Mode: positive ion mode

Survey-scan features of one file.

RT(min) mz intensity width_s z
17.31 510.510 9.7e1 4 -
17.31 508.484 8.9e1 4 -
17.31 721.615 7.2e1 4 -
17.31 585.523 7.0e1 3 -
17.31 571.490 5.7e1 7 -
17.31 938.782 3.6e1 11 -
17.31 102.088 2.1e1 5 -
17.32 665.671 1.0e2 11 -
17.32 553.552 9.3e1 8 -
17.32 668.629 8.9e1 6 -
17.32 584.606 8.9e1 4 -
17.32 494.471 6.9e1 6 -
17.32 498.492 6.4e1 4 -
17.32 519.473 4.5e1 6 -
17.33 643.589 9.6e1 14 -
17.33 615.555 8.4e1 6 -
17.33 505.447 3.8e1 3 -
17.33 768.729 3.5e1 7 -
17.33 136.020 2.3e1 3 -
17.34 511.500 5.1e1 3 -
17.34 497.479 5.0e1 6 -
17.34 508.494 9.3e1 3 -
17.34 450.399 3.7e1 6 -
17.34 515.527 3.4e1 5 -
17.35 573.513 8.1e1 2 -
17.35 506.470 6.3e1 7 -
17.35 519.457 4.7e1 5 -
17.35 469.420 3.6e1 5 -
17.36 338.349 6.3e1 3 -
17.36 726.690 6.2e1 3 -
17.36 559.503 6.0e1 4 -
17.36 523.500 6.0e1 3 -
17.36 787.795 1.9e1 5 -
17.37 705.679 8.7e1 4 -
17.37 338.336 5.5e1 5 -
17.37 906.835 5.3e1 8 -
17.37 1074.754 2.1e1 2 -
17.38 520.488 9.2e1 19 -
17.38 541.548 6.0e1 4 -
17.38 518.472 5.6e1 6 -
17.38 495.458 3.9e1 4 -
17.38 513.516 3.8e1 2 -
17.38 401.942 3.6e1 4 -
17.39 510.501 1.0e2 4 -
17.39 597.607 9.6e1 4 -
17.39 729.695 5.5e1 5 -
17.39 406.338 4.3e1 6 -
17.39 549.513 9.9e1 27 -
17.39 732.739 8.9e1 6 -
17.39 718.721 8.8e1 15 -
17.39 136.029 2.1e1 5 -
17.40 587.532 7.6e1 10 -
17.41 714.688 8.9e1 9 -
17.41 720.733 8.3e1 6 -
17.41 533.480 6.5e1 7 -
17.41 786.812 4.1e1 4 -
17.42 716.706 8.6e1 3 -
17.42 542.560 6.8e1 5 -
17.42 697.635 6.1e1 4 -
17.42 444.349 2.3e1 4 -
17.43 722.762 4.7e1 5 -
17.43 788.797 3.0e1 5 -
17.43 475.402 1.7e1 5 -
17.44 671.620 9.0e1 3 -
17.44 573.511 7.5e1 10 -
17.44 558.504 6.7e1 6 -
17.44 711.634 6.6e1 8 -
17.44 519.456 5.6e1 2 -
17.45 755.735 2.8e1 6 -
17.45 720.725 8.9e1 5 -
17.45 715.689 7.3e1 6 -
17.45 413.276 6.9e1 9 -
17.45 468.451 4.9e1 5 -
17.46 712.670 7.1e1 3 -
17.46 478.436 4.5e1 3 -
17.47 698.656 8.9e1 11 -
17.47 484.483 5.4e1 8 -
17.47 487.359 5.0e1 6 -
17.48 601.540 9.2e1 14 -
17.48 615.569 8.8e1 4 -
17.48 129.990 4.5e1 3 -
17.48 768.743 3.9e1 3 -
17.48 103.961 2.2e1 4 -
17.49 716.701 9.0e1 5 -
17.49 561.516 8.4e1 4 -
17.49 493.466 3.6e1 3 -
17.49 422.356 3.2e1 4 -
17.49 691.547 2.4e1 5 -
17.50 643.593 9.6e1 9 -
17.50 144.988 7.8e1 9 -
17.50 707.704 6.9e1 3 -
17.50 492.451 6.0e1 10 -
17.50 629.569 9.0e1 10 -
17.50 537.515 7.7e1 4 -
17.50 136.024 2.6e1 12 -
17.51 689.660 8.9e1 2 -
17.51 711.659 6.3e1 7 -
17.52 679.663 9.6e1 7 -
17.52 519.466 5.8e1 9 -
17.53 496.487 8.1e1 11 -
17.53 615.557 8.1e1 7 -
17.53 698.642 7.2e1 4 -
17.53 541.544 6.8e1 5 -
17.53 523.501 6.8e1 7 -
17.53 759.746 3.3e1 2 -
17.54 702.885 8.6e1 6 -
17.54 102.092 2.9e1 6 -
17.55 685.642 9.0e1 6 -
17.55 570.482 4.5e1 7 -
17.55 186.154 3.3e1 7 -
17.55 656.602 9.9e1 12 -
17.55 668.635 9.5e1 8 -
17.55 572.514 7.3e1 2 -
17.55 498.495 6.5e1 4 -
17.55 468.473 3.5e1 5 -
17.56 700.675 9.4e1 8 -
17.56 510.508 8.7e1 15 -
17.56 537.521 8.6e1 6 -
17.56 605.885 4.1e1 5 -
17.57 115.087 1.0e2 5 -
17.57 565.540 1.0e2 3 -
17.57 687.658 9.3e1 7 -
17.58 563.529 9.4e1 6 -
17.58 589.545 9.2e1 9 -
17.58 712.666 6.8e1 6 -
17.58 542.558 4.6e1 3 -
17.58 517.450 3.4e1 5 -
17.59 584.583 8.7e1 4 -
17.60 643.594 7.7e1 3 -
17.60 146.984 6.6e1 6 -
17.60 533.470 5.1e1 4 -
17.61 540.549 1.0e2 3 -
17.61 670.622 8.0e1 3 -
17.61 507.460 4.2e1 5 -
17.61 711.650 4.3e1 4 -
17.62 609.619 9.3e1 5 -
17.62 625.638 7.8e1 4 -
17.62 511.506 4.3e1 3 -
17.63 685.432 5.5e1 6 -
17.63 877.850 5.3e1 3 -
17.63 1076.818 3.8e1 5 -
17.64 575.521 7.7e1 6 -
17.64 129.991 3.8e1 3 -
17.65 722.709 7.5e1 4 -
17.65 713.675 6.2e1 14 -
17.65 635.884 3.5e1 4 -
17.65 740.659 3.1e1 5 -
17.66 657.609 8.3e1 7 -
17.66 680.699 8.3e1 9 -
17.66 945.847 6.8e1 6 -
17.66 870.796 5.1e1 8 -
17.66 1179.779 3.1e1 6 -
17.66 1314.776 7.4e1 8 -
17.66 1382.730 7.0e1 5 -
17.66 605.907 6.2e1 8 -
17.66 1013.836 5.5e1 5 -
17.67 670.632 8.2e1 6 -
17.68 704.699 9.4e1 5 -
17.68 698.658 7.1e1 4 -
17.68 1006.788 5.3e1 4 -
17.68 771.880 4.9e1 5 -
17.68 523.494 4.3e1 5 -
17.68 1217.798 3.7e1 3 -
17.68 840.827 3.5e1 4 -
17.68 1212.768 3.3e1 5 -
17.69 615.556 8.1e1 6 -
17.69 673.900 7.9e1 7 -
17.69 573.504 7.3e1 4 -
17.69 809.862 7.3e1 8 -
17.69 535.504 6.7e1 6 -
17.69 748.720 4.9e1 6 -
17.69 401.945 4.9e1 3 -
17.69 721.653 4.6e1 7 -
17.69 1074.764 4.5e1 8 -
17.69 492.445 4.3e1 6 -
17.69 530.458 3.8e1 5 -
17.69 507.489 2.7e1 4 -
17.70 684.638 7.9e1 7 -
17.70 938.778 5.1e1 8 -
17.71 581.574 1.0e2 4 -
17.71 802.799 6.6e1 6 -
17.71 1382.748 4.9e1 5 -
17.71 1300.348 2.8e1 5 -
17.71 1316.303 2.2e1 5 -
17.72 546.507 7.4e1 10 -
17.72 586.529 7.2e1 6 -
17.72 406.334 5.3e1 5 -
17.72 758.743 5.2e1 4 -
17.72 487.384 2.6e1 4 -
17.72 1007.785 2.6e1 4 -
17.72 776.822 2.3e1 5 -
17.72 628.564 9.1e1 3 -
17.72 702.660 7.8e1 3 -
17.72 683.627 7.1e1 5 -
17.72 710.682 5.9e1 5 -
17.73 700.666 9.1e1 10 -
17.73 685.635 9.0e1 5 -
17.73 714.701 8.3e1 5 -
17.73 533.471 5.7e1 6 -
17.73 729.702 5.5e1 5 -
17.73 537.908 4.5e1 5 -
17.74 643.587 8.1e1 4 -
17.74 667.619 8.0e1 4 -
17.74 613.552 7.5e1 5 -
17.74 469.928 6.7e1 14 -
17.74 583.611 5.3e1 4 -
17.74 786.782 4.2e1 3 -
17.75 629.573 9.7e1 6 -
17.75 689.657 9.0e1 8 -
17.75 703.679 8.0e1 3 -
17.75 532.479 6.4e1 7 -
17.75 668.588 5.6e1 5 -
17.75 1013.830 4.3e1 5 -
17.75 747.773 4.1e1 4 -
17.76 520.487 8.3e1 9 -
17.76 558.502 5.5e1 4 -
17.77 563.528 9.2e1 4 -
17.77 671.628 8.6e1 11 -
17.77 687.654 8.6e1 10 -
17.77 534.511 8.5e1 4 -
17.77 537.507 6.9e1 4 -
17.77 726.689 6.8e1 4 -
17.77 523.491 6.0e1 4 -
17.77 519.458 5.1e1 5 -
17.77 673.627 1.0e2 3 -
17.77 670.627 9.5e1 5 -
17.77 601.538 9.1e1 9 -
17.77 747.615 2.6e1 4 -
17.78 553.540 9.5e1 7 -
17.78 115.089 8.4e1 10 -
17.78 767.737 2.2e1 4 -
17.79 526.528 1.0e2 3 -
17.80 103.960 6.7e1 8 -
17.82 103.508 1.0e2 3 -
17.82 100.012 9.1e1 2 -
17.82 104.508 8.0e1 3 -
17.83 178.998 4.7e1 3 -
17.83 124.961 4.6e1 3 -
17.83 359.798 2.9e1 5 -
17.84 169.984 9.0e1 4 -
17.84 420.779 5.6e1 3 -
17.86 408.788 7.2e1 3 -
17.87 163.997 5.5e1 4 -
17.87 127.962 1.4e1 6 -
17.88 114.972 6.4e1 5 -
17.88 387.811 1.8e1 7 -
17.88 213.895 7.2e1 4 -
17.88 148.474 1.4e1 3 -
17.89 552.690 1.1e1 5 -
17.90 129.956 3.0e1 5 -
17.90 105.970 1.3e1 3 -
17.91 294.868 6.2e1 4 -
17.91 112.956 5.9e1 3 -
17.92 139.967 8.1e1 3 -
17.92 304.892 4.1e1 4 -
17.93 142.967 1.0e2 6 -
17.93 126.961 2.4e1 6 -
17.93 521.742 1.2e1 4 -
17.94 159.973 9.6e1 17 -
17.94 363.799 7.5e1 6 -
17.94 262.852 2.1e1 4 -
17.94 127.969 2.1e1 3 -
17.94 147.974 8.4e1 13 -
17.94 263.872 5.1e1 6 -
17.94 156.976 4.8e1 6 -
17.95 110.520 5.7e1 8 -
17.95 122.967 1.3e1 6 -
17.95 127.457 1.2e1 8 -
17.96 172.000 8.2e1 13 -
17.96 112.020 4.2e1 5 -
17.96 134.478 2.5e1 5 -
17.96 136.467 1.7e1 6 -
17.97 414.750 7.9e1 6 -
17.97 143.956 3.0e1 3 -
17.98 183.985 2.9e1 4 -
17.98 133.974 2.3e1 3 -
17.99 210.930 4.4e1 5 -
17.99 145.983 3.1e1 6 -
17.99 261.884 2.6e1 4 -
17.99 195.932 2.0e1 4 -
17.99 185.966 6.5e1 7 -
17.99 410.776 4.7e1 4 -
17.99 125.471 2.6e1 11 -
17.99 301.827 1.4e1 5 -
17.99 105.964 1.1e1 7 -
17.99 536.719 9.1e0 3 -
18.00 310.856 6.8e1 7 -
18.00 305.868 6.6e1 3 -
18.00 100.508 2.8e1 12 -
18.00 124.964 1.3e1 3 -
18.01 584.677 1.2e1 3 -
18.02 142.969 9.0e1 11 -
18.02 386.839 7.3e1 6 -
18.03 183.999 2.3e1 6 -
18.04 293.854 7.3e1 12 -
18.04 143.962 4.9e1 4 -
18.04 100.513 1.8e1 7 -
18.05 414.747 7.0e1 4 -
18.05 304.894 2.7e1 4 -
18.05 109.016 1.2e1 5 -
18.05 535.728 8.5e0 4 -
18.05 185.960 4.2e1 5 -
18.05 210.928 3.7e1 6 -
18.05 531.713 3.0e1 6 -
18.05 459.769 1.0e1 4 -
18.06 259.889 3.5e1 5 -
18.06 138.982 1.3e1 4 -
18.07 294.866 1.7e1 5 -
18.08 112.961 4.2e1 5 -
18.09 318.794 2.7e1 7 -
18.10 186.965 8.2e1 7 -
18.10 153.000 8.7e0 4 -
18.10 111.973 8.8e1 6 -
18.10 336.866 3.8e1 4 -
18.10 126.966 2.3e1 3 -
18.10 454.778 1.3e1 5 -
18.10 443.770 8.1e0 5 -
18.11 129.953 1.1e1 6 -
18.11 526.679 8.5e0 6 -
18.12 112.023 1.9e1 3 -
18.12 528.719 1.3e1 5 -
18.13 146.992 1.2e1 5 -
18.13 560.669 7.6e0 4 -
18.14 126.971 1.7e1 4 -
18.14 153.944 1.5e1 5 -
18.14 244.858 1.4e1 5 -
18.14 122.970 8.1e0 7 -
18.15 262.861 1.8e1 4 -
18.15 110.519 1.5e1 3 -
18.15 139.027 1.5e1 6 -
18.15 452.752 6.8e0 3 -
18.16 182.985 9.1e1 5 -
18.16 142.966 5.8e1 17 -
18.17 258.894 9.3e1 4 -
18.17 112.964 3.3e1 3 -
18.17 165.451 2.5e1 3 -
18.17 185.915 7.1e0 4 -
18.18 193.929 9.2e1 4 -
18.18 159.970 6.4e1 4 -
18.18 385.827 3.0e1 5 -
18.18 363.791 2.8e1 6 -
18.20 111.977 6.4e1 5 -
18.20 318.787 1.7e1 5 -
18.20 218.864 1.2e1 3 -
18.20 108.964 5.9e0 5 -
18.21 244.864 1.2e1 4 -
18.21 134.480 9.1e0 4 -
18.22 139.974 4.0e1 2 -
18.22 103.968 7.1e0 5 -
18.22 137.962 6.1e0 7 -
18.23 258.890 7.5e1 10 -
18.25 111.518 4.1e0 5 -
18.26 336.850 1.1e1 6 -
18.26 147.977 8.1e0 4 -
18.27 111.017 3.1e1 4 -
18.27 115.968 2.6e1 4 -
18.27 259.892 1.9e1 3 -
18.27 131.930 1.3e1 11 -
18.27 144.931 6.6e0 4 -
18.27 137.962 6.1e0 7 -
18.27 143.968 3.8e1 14 -
18.28 105.963 1.3e1 9 -
18.29 114.971 3.5e1 4 -
18.29 124.958 7.1e0 5 -
18.30 379.839 5.1e0 6 -
18.31 128.954 7.6e1 6 -
18.31 246.872 6.0e1 5 -
18.31 415.746 1.7e1 3 -
18.31 108.966 8.1e0 4 -
18.32 339.843 7.3e0 6 -
18.32 186.962 4.0e1 5 -
18.32 114.074 7.1e0 6 -
18.33 107.964 8.1e0 4 -
18.34 111.974 3.0e1 6 -
18.34 146.952 1.1e1 5 -
18.34 455.784 8.5e0 5 -
18.34 331.807 5.1e0 3 -
18.35 414.757 2.6e1 4 -
18.35 172.969 7.1e0 4 -
18.35 171.988 7.1e0 4 -
18.36 125.966 6.9e0 4 -
18.36 114.080 5.8e0 4 -
18.36 141.862 3.0e0 4 -
18.36 591.679 3.0e0 6 -
18.37 111.022 1.9e1 4 -
18.37 100.927 1.1e1 6 -
18.38 112.952 1.2e1 4 -
18.38 185.915 4.1e0 4 -
18.38 171.148 4.1e0 5 -
18.40 100.508 7.1e0 7 -
18.41 139.973 3.3e1 7 -
18.41 131.981 7.1e0 6 -
18.43 176.977 6.1e0 5 -
18.43 434.758 3.5e0 4 -
18.43 124.959 3.0e0 3 -
18.44 130.971 6.7e1 17 -
18.44 375.773 3.0e0 3 -
18.45 142.962 3.6e1 11 -
18.45 560.699 4.1e0 3 -
18.45 119.943 3.0e0 6 -
